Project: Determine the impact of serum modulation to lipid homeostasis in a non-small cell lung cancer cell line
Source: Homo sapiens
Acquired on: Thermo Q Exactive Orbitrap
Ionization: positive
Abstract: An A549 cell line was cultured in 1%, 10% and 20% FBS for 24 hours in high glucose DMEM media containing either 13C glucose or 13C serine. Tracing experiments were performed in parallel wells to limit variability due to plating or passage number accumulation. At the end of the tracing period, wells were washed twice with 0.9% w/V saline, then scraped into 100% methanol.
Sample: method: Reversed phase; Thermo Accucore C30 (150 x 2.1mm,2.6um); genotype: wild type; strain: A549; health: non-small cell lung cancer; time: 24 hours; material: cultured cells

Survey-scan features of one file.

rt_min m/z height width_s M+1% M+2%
18.71 793.545 1.4e6 7 45 26
18.72 815.623 1.7e7 27 42 45
18.72 738.544 4.5e6 7 48 16
18.72 776.580 4.2e6 6 - -
18.73 790.535 5.6e6 8 44 18
18.73 741.554 3.0e6 7 41 18
18.76 797.579 2.0e6 10 51 -
18.77 829.647 1.1e7 9 47 14
18.78 733.622 2.8e6 8 45 17
18.81 575.540 4.2e6 5 34 7
18.81 768.590 1.9e6 7 - -
18.82 537.535 3.1e6 9 37 6
18.82 819.609 1.2e6 10 - -
18.85 779.617 4.2e6 8 43 -
18.85 818.606 2.6e6 10 - -
18.86 1294.363 1.3e6 6 108 -
18.87 755.571 3.0e6 7 37 40
18.88 726.544 5.0e6 7 40 18
18.88 752.560 3.7e6 9 45 23
18.89 729.554 1.6e6 6 42 27
18.90 537.395 1.2e6 9 30 -
18.91 532.440 6.0e6 8 29 5
18.91 751.596 5.6e6 10 45 27
18.91 783.630 3.7e6 11 - -
18.91 515.413 2.6e6 8 28 6
18.91 757.617 1.5e6 9 45 88
18.91 755.609 1.2e6 10 73 -
18.93 800.616 1.2e7 10 55 25
18.93 785.637 3.2e6 11 49 69
18.94 779.628 4.6e7 7 36 7
18.94 777.611 3.7e7 11 48 -
18.94 774.601 3.5e7 10 48 23
18.94 814.623 8.1e6 9 - -
18.94 776.560 6.5e6 6 42 12
18.94 782.627 2.2e6 11 - -
18.94 784.634 2.1e6 10 - -
18.94 820.642 1.7e6 9 - -
18.94 799.592 1.6e6 10 - -
18.94 825.660 1.4e6 9 46 60
18.95 812.616 2.6e7 10 - -
18.95 718.575 2.2e7 10 45 -
18.95 803.626 1.2e7 10 44 33
18.95 838.632 4.2e6 10 - -
18.95 724.595 3.3e6 8 51 94
18.95 722.588 2.8e6 9 47 -
18.95 728.608 2.1e6 8 53 46
18.95 721.584 2.0e6 7 - -
18.95 821.646 1.9e6 9 62 97
18.95 840.638 1.9e6 10 - -
18.95 796.583 1.6e6 11 - -
18.96 758.223 4.6e7 8 73 59
18.96 841.642 3.8e6 11 58 71
18.98 766.573 2.2e6 10 48 -
18.98 763.217 1.2e6 7 31 -
18.99 744.591 5.6e7 11 47 -
19.00 773.616 1.4e6 6 - -
19.01 770.606 1.6e7 13 41 9
19.01 737.586 4.7e6 6 42 -
19.02 732.555 3.9e6 7 41 -
19.03 770.571 3.5e6 8 - -
19.03 735.565 3.0e6 7 42 -
19.03 773.580 1.5e6 8 - -
19.03 905.353 1.3e6 5 32 -
19.04 860.295 1.1e7 5 29 5
19.04 877.322 1.1e7 5 29 5
19.05 795.609 6.1e6 11 - -
19.06 702.544 3.3e7 7 43 12
19.06 705.553 1.0e7 7 40 20
19.06 724.526 2.4e6 6 42 9
19.06 711.574 1.8e6 7 48 83
19.06 709.566 1.5e6 7 61 -
19.08 794.606 1.2e7 11 - -
19.08 728.560 9.0e6 7 43 11
19.08 731.570 2.8e6 8 33 17
19.09 820.621 2.6e6 14 48 -
19.11 755.635 5.0e6 14 46 -
19.12 720.590 1.9e7 11 40 -
19.12 723.601 6.2e6 11 - -
19.12 522.597 2.9e6 6 34 6
19.12 729.621 2.8e6 11 64 94
19.12 728.618 1.8e6 11 - -
19.13 746.607 9.1e7 14 49 14
19.13 749.616 2.8e7 13 45 21
19.13 759.581 2.2e6 6 - -
19.13 727.614 2.2e6 11 - -
19.13 733.635 2.1e6 11 38 66
19.13 725.608 1.9e6 10 - -
19.13 782.568 1.3e6 9 50 -
19.14 752.559 6.2e7 6 48 16
19.14 755.569 3.3e7 7 45 28
19.14 753.628 4.2e6 13 61 -
19.14 757.642 4.0e6 14 42 59
19.14 774.540 3.8e6 7 49 13
19.14 777.550 2.0e6 7 41 25
19.14 726.611 1.6e6 9 - -
19.16 587.535 1.3e6 6 40 29
19.17 772.621 2.5e7 12 50 12
19.17 775.631 4.3e6 9 37 14
19.17 778.574 1.6e6 9 - -
19.17 613.550 1.3e6 7 57 23
19.19 768.588 2.8e6 14 41 -
19.19 781.584 1.4e6 11 39 38
19.23 796.586 1.5e6 6 47 32
19.25 796.621 1.1e7 10 46 13
19.25 799.632 3.8e6 10 34 22
19.26 599.610 4.2e6 5 38 7
19.26 581.599 1.9e6 5 32 -
19.27 770.571 7.9e6 6 43 17
19.27 794.708 6.6e6 7 42 11
19.27 822.636 2.0e6 13 - -
19.28 785.654 5.9e6 7 45 25
19.28 773.580 1.3e6 6 41 25
19.30 823.639 1.3e6 14 - -
19.31 779.658 4.3e6 10 43 71
19.31 836.613 1.3e6 10 46 -
19.32 814.630 3.2e7 11 50 32
19.32 765.611 3.0e7 9 50 40
19.32 817.640 2.4e7 11 48 51
19.32 762.601 2.1e7 10 - -
19.32 771.631 1.3e7 9 27 -
19.32 775.645 1.0e7 9 44 69
19.32 769.624 1.0e7 9 74 -
19.32 774.642 6.3e6 9 - -
19.32 783.672 2.1e6 9 45 60
19.33 810.597 5.8e6 13 - -
19.33 759.637 3.0e6 11 46 -
19.33 782.669 1.4e6 9 - -
19.36 399.250 1.4e6 5 - -
19.37 788.617 1.6e8 11 51 28
19.37 791.626 1.3e8 11 51 39
19.37 797.645 2.4e7 12 73 101
19.37 801.658 1.9e7 12 43 57
19.37 805.671 4.9e6 11 37 37
19.37 811.601 2.9e6 12 - -
19.38 772.586 2.6e6 7 41 -
19.38 775.595 2.5e6 7 49 48
19.41 811.668 1.8e7 10 51 32
19.42 746.571 4.9e7 6 47 22
19.42 749.579 3.4e7 6 46 33
19.42 753.592 4.5e6 6 71 97
19.42 757.606 4.3e6 6 - -
19.42 758.607 4.2e6 9 - -
19.42 759.612 4.1e6 7 46 49
19.42 605.550 2.7e6 6 44 17
19.43 815.679 2.1e6 10 - -
19.43 771.561 1.8e6 7 41 30
19.43 608.560 1.7e6 6 44 -
19.43 768.552 3.2e6 7 44 14
19.44 832.240 3.3e7 7 80 69
19.45 754.575 3.4e6 8 45 19
19.46 840.647 1.2e6 18 - -
19.48 716.559 1.2e6 7 - -
19.57 603.573 8.6e6 6 39 7
19.57 568.534 1.3e6 5 39 -
19.58 608.528 4.0e6 6 34 7
19.69 754.577 1.5e6 6 44 -
19.70 565.569 8.3e6 8 40 5
19.71 799.670 4.4e6 9 47 20
19.81 802.633 1.7e6 13 40 23
19.82 906.261 2.4e7 6 86 77
19.82 803.665 1.2e6 10 43 -
19.84 730.576 9.4e6 7 45 11
19.84 733.585 3.0e6 6 36 24
19.84 752.558 1.2e6 6 48 8
19.89 660.559 3.7e6 5 37 -
19.90 655.604 1.0e7 6 44 9
19.91 772.623 1.0e7 16 47 -
19.91 638.575 1.3e6 7 30 11
19.91 597.578 1.3e6 5 39 -
19.92 615.567 5.7e6 6 40 25
19.92 623.594 2.2e6 6 36 75
19.92 621.587 2.1e6 6 48 -
19.92 620.522 1.8e6 6 39 24
19.92 342.299 1.6e6 6 20 10
19.92 780.591 1.5e6 7 42 -
19.92 589.551 1.4e6 5 34 25
19.92 619.580 1.4e6 6 64 10
19.92 316.284 1.2e6 5 19 13
19.93 612.557 2.3e6 5 37 17
19.94 641.583 3.3e6 6 33 15
20.00 627.641 7.7e6 6 42 8
20.00 609.631 3.4e6 5 38 7
20.00 649.623 2.5e6 5 40 7
20.03 751.631 1.6e6 11 50 37
20.04 748.621 4.6e6 10 41 10
20.04 777.647 2.4e6 11 40 29
20.05 813.685 1.1e8 10 53 32
20.05 817.697 1.5e7 9 42 57
20.05 774.637 1.2e7 12 46 12
20.05 835.666 9.1e6 9 49 28
20.05 822.739 7.4e6 9 46 10
20.05 821.710 6.3e6 9 38 69
20.05 825.723 2.7e6 9 44 50
20.07 681.619 3.9e6 5 39 9
20.11 548.504 2.6e6 6 32 7
20.12 842.663 1.7e6 13 50 -
20.14 845.673 1.5e6 13 60 80
20.16 980.279 1.8e7 6 95 88
20.17 791.682 2.7e6 9 38 54
20.17 795.696 1.4e6 9 45 84
